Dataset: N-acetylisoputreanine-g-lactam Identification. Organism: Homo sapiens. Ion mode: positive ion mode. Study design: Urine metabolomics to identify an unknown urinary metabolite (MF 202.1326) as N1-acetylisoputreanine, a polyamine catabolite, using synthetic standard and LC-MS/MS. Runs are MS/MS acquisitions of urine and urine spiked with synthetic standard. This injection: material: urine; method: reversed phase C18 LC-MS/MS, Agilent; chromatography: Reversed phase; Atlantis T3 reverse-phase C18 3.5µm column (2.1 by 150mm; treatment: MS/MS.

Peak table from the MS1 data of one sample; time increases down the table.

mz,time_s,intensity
245.067,465,5.8e4
467.143,465,2.4e4
250.042,467,2.4e4
242.160,467,1.6e4
62.048,467,1.0e4
132.099,469,1.5e4
262.132,470,1.4e4
167.075,475,1.4e4
404.160,477,1.3e4
237.086,478,3.0e4
306.158,479,2.2e4
115.079,479,1.0e4
119.050,480,1.3e4
233.118,480,1.2e4
457.206,480,1.1e4
166.063,481,2.1e4
137.079,481,1.3e4
123.046,482,2.7e4
399.192,482,2.0e4
468.155,482,1.0e4
182.198,483,7.1e4
304.107,483,1.4e4
208.066,484,3.7e4
91.055,484,9.7e3
196.074,487,6.4e4
201.160,489,6.1e4
147.075,489,4.1e4
129.067,490,3.0e4
214.121,496,1.5e4
110.061,497,2.6e4
282.195,498,2.5e4
262.132,499,3.5e4
86.061,499,4.2e4
159.148,501,1.0e4
87.047,502,1.7e4
195.115,504,1.8e4
233.120,505,1.8e4
179.119,505,1.3e4
189.043,505,1.2e4
99.050,505,4.8e4
158.094,505,2.8e4
71.050,505,2.4e4
138.067,506,2.3e4
155.047,508,6.8e4
84.045,510,1.5e4
195.041,513,1.3e4
208.073,513,1.5e4
366.018,513,9.8e3
164.076,515,1.6e4
62.054,515,1.1e4
229.030,515,1.0e4
170.059,516,4.8e4
213.040,517,5.3e4
124.040,517,3.1e4
143.036,517,2.0e4
95.025,517,1.7e4
162.030,517,2.9e4
123.117,517,1.3e4
341.055,517,1.3e4
113.040,518,2.4e4
368.076,518,1.5e4
319.071,518,1.3e4
286.090,518,1.1e4
279.088,518,1.0e4
140.263,519,1.4e4
330.098,519,1.1e4
299.163,519,2.1e4
142.049,519,1.6e4
200.082,519,1.1e4
220.131,520,2.4e4
186.114,520,1.3e4
203.121,521,2.2e4
272.075,521,1.1e4
206.016,521,2.2e4
62.058,523,1.8e4
122.030,523,1.0e4
197.008,524,6.1e4
192.053,525,5.2e4
149.083,525,1.5e4
131.072,525,2.5e4
139.047,526,3.0e4
177.104,527,4.9e4
200.103,527,1.8e4
139.004,528,5.9e4
235.060,530,1.5e4
127.062,537,3.2e4
110.037,539,1.6e4
302.102,541,3.7e4
176.130,545,1.9e4
174.036,549,2.2e4
470.114,549,1.3e4
469.112,551,5.8e4
204.120,551,9.7e3
203.111,554,3.3e4
233.116,555,4.0e4
360.144,557,4.1e4
261.147,559,1.6e4
158.038,560,3.0e4
141.016,560,1.0e4
62.046,560,1.0e4
208.067,562,1.9e4
224.093,574,1.2e4
176.093,575,1.7e4
242.068,579,3.3e4
200.058,581,1.3e4
133.089,581,2.8e4
261.105,583,2.3e4
227.081,584,3.4e4
187.146,585,2.4e4
145.051,585,1.8e4
274.107,585,1.6e4
138.087,586,2.8e4
148.062,588,3.2e4
181.135,590,7.0e4
305.100,590,5.1e4
256.096,590,1.1e4
339.107,590,1.1e4
665.136,592,1.5e4
660.181,592,1.3e4
304.071,592,4.7e4
276.076,592,1.1e4
286.059,593,1.6e4
344.063,594,2.0e4
159.094,598,1.7e4
306.157,603,1.7e4
220.174,605,4.5e4
288.122,606,2.7e4
275.095,615,1.6e4
189.042,618,1.7e4
103.040,618,1.5e4
207.052,618,1.2e4
143.037,618,1.1e4
224.080,618,2.1e4
387.145,618,1.7e4
138.067,618,1.3e4
185.046,619,1.0e4
163.062,620,5.4e4
127.041,620,2.0e4
113.035,621,1.3e4
85.030,621,1.2e4
408.057,622,1.5e4
426.068,623,1.9e4
158.082,629,5.6e4
237.090,630,1.8e4
305.102,632,1.5e4
97.040,634,7.0e4
220.166,634,1.1e4
129.067,634,4.2e4
79.030,636,2.2e4
269.129,637,9.6e3
108.028,638,1.0e4
145.051,639,6.2e4
176.094,640,1.6e4
243.078,641,1.2e4
130.069,642,1.8e4
132.046,642,1.3e4
238.088,645,1.1e4
175.124,650,6.7e4
542.167,651,1.7e4
304.071,656,1.5e4
344.063,657,1.3e4
206.104,672,1.2e4
180.085,672,1.1e4
234.046,672,5.8e4
137.062,674,1.3e4
154.087,675,2.9e4
365.178,680,2.9e4
201.084,685,1.5e4
179.094,685,1.1e4
150.079,686,1.7e4
115.049,686,1.0e4
133.051,687,6.0e4
463.173,687,1.4e4
198.066,688,1.2e4
180.064,689,1.4e4
245.164,693,4.4e4
156.067,695,3.2e4
196.061,695,1.9e4
131.071,697,6.3e4
171.065,697,1.8e4
271.143,697,1.5e4
149.082,697,5.1e4
174.077,697,2.3e4
85.065,698,2.5e4
164.059,698,1.9e4
275.126,701,1.6e4
140.083,703,2.3e4
191.105,705,1.2e4
129.057,705,1.1e4
274.107,709,1.6e4
115.046,713,1.4e4
220.084,715,1.9e4
259.095,716,4.6e4
218.051,725,2.4e4
376.133,731,4.7e4
234.175,734,1.0e4
137.061,735,3.6e4
214.121,735,2.1e4
387.127,736,4.5e4
217.019,738,1.5e4
514.198,743,9.6e3
300.159,743,2.1e4
105.055,747,1.1e4
100.076,749,2.5e4
268.107,749,1.2e4
197.059,749,1.1e4
378.144,750,3.5e4
421.150,750,2.1e4
164.076,751,3.6e4
167.072,751,1.6e4
238.096,751,1.4e4
263.181,751,1.1e4
274.107,751,5.9e4
144.068,754,2.3e4
188.128,759,9.6e3
83.023,762,1.1e4
321.085,768,3.1e4
387.192,774,1.2e4
322.076,775,2.0e4
226.157,775,1.8e4
201.162,776,6.1e4
136.077,776,1.2e4
284.023,776,1.1e4
784.109,776,2.0e4
242.117,777,3.4e4
704.151,777,2.7e4
1062.168,777,2.3e4
443.117,777,1.2e4
216.035,778,2.1e4
183.087,780,1.4e4
262.164,781,3.5e4
262.162,783,3.3e4
213.127,786,1.0e4
207.079,786,1.3e4
185.096,788,4.1e4
347.161,789,1.0e4
125.040,790,9.7e3
327.159,791,2.0e4
113.026,791,1.5e4
266.073,792,1.0e4
238.158,792,2.4e4
161.028,792,1.3e4
162.078,793,2.0e4
104.072,793,1.6e4
291.159,793,1.5e4
420.130,793,1.1e4
245.189,795,7.0e4
127.042,795,1.2e4
168.065,796,6.1e4
145.051,796,3.6e4
499.123,796,1.8e4
359.199,799,1.5e4
113.025,800,1.3e4
131.070,803,1.0e4
170.094,804,4.0e4
180.102,804,2.7e4
260.063,805,3.2e4
99.045,806,1.2e4
246.099,808,2.0e4
249.057,809,2.5e4
371.172,810,1.1e4
205.057,814,3.2e4
168.089,815,2.2e4
267.137,816,4.5e4
418.197,818,1.7e4
622.245,818,1.2e4
420.131,818,2.4e4
316.100,818,1.8e4
255.111,818,1.6e4
343.112,819,1.7e4
160.097,820,3.0e4
300.111,820,1.5e4
247.144,822,1.3e4
129.057,823,1.5e4
374.135,824,1.8e4
181.052,824,5.8e4
187.156,824,9.9e3
288.122,826,1.3e4
233.116,827,2.5e4
177.104,827,1.1e4
174.143,828,1.6e4
164.042,828,9.6e3
212.105,830,4.8e4
167.073,830,2.2e4
195.079,830,2.5e4
259.204,831,1.6e4
191.058,832,2.8e4
193.072,832,1.9e4
170.077,832,1.9e4
288.088,834,1.4e4
156.043,834,1.6e4
184.099,834,1.6e4
180.088,835,4.4e4
202.119,838,1.8e4
232.068,838,1.3e4
285.106,840,1.1e4
130.086,840,1.6e4
188.095,840,1.2e4
138.068,843,2.0e4
144.024,843,1.3e4
214.031,844,1.2e4
151.077,844,3.3e4
168.103,844,2.9e4
186.079,844,1.1e4
152.060,845,4.7e4
284.106,845,1.5e4
379.622,846,1.1e4
130.081,846,9.6e3
304.178,846,3.0e4
379.444,846,2.9e4
361.201,846,1.2e4
125.051,847,5.4e4
197.058,848,2.8e4
107.026,848,2.1e4
295.125,848,1.2e4
97.041,849,2.0e4
342.153,850,1.1e4
272.124,850,9.6e3
601.286,850,3.8e4
188.052,851,4.3e4
98.061,852,1.3e4
362.107,853,1.2e4
430.205,854,1.5e4
296.137,855,1.2e4
322.111,857,1.6e4
175.057,857,2.8e4
155.065,857,1.5e4
259.096,858,2.7e4
219.173,858,1.9e4
243.091,858,1.2e4
210.079,859,4.9e4
276.147,859,1.9e4
420.131,859,9.8e3
207.053,859,1.6e4
169.066,859,1.1e4
143.038,859,1.0e4
189.044,860,1.7e4
348.145,860,1.0e4
224.080,861,1.6e4
119.072,861,1.3e4
218.051,862,3.2e4
101.061,863,4.5e4
270.160,864,1.8e4
167.076,865,3.2e4
76.040,865,2.1e4
247.150,865,1.0e4
262.096,865,1.8e4
750.310,865,1.2e4
543.247,865,1.0e4
220.066,866,2.4e4
624.196,866,1.1e4
155.082,867,5.8e4
130.053,867,2.0e4
617.248,869,1.3e4
438.115,869,1.0e4
284.105,870,1.1e4
349.201,871,3.5e4
314.098,871,1.9e4
277.179,872,2.3e4
155.062,873,4.2e4
529.175,873,2.3e4
94.066,873,2.1e4
343.071,873,1.7e4
281.162,875,1.3e4
402.165,875,1.9e4
141.087,876,2.0e4
230.117,876,2.0e4
166.087,877,1.4e4
269.163,877,3.9e4
159.092,877,1.2e4
377.195,878,2.4e4
136.067,879,3.4e4
425.208,879,2.9e4
332.102,881,1.8e4
173.166,881,1.5e4
253.130,881,1.6e4
484.220,881,1.1e4
112.077,883,3.8e4
248.200,883,2.9e4
205.193,883,1.7e4
70.066,883,2.6e4
127.075,883,1.5e4
129.103,883,1.4e4
139.060,883,1.1e4
175.109,884,4.4e4
433.232,884,3.2e4
157.099,884,2.8e4
432.197,885,1.5e4
216.083,885,4.3e4
330.181,885,3.0e4
110.061,885,1.9e4
262.175,885,1.5e4
153.294,886,3.8e4
153.327,886,3.2e4
305.129,886,2.8e4
240.112,886,2.7e4
255.078,886,2.5e4
153.440,886,1.5e4
126.057,886,1.3e4
359.201,887,3.2e4
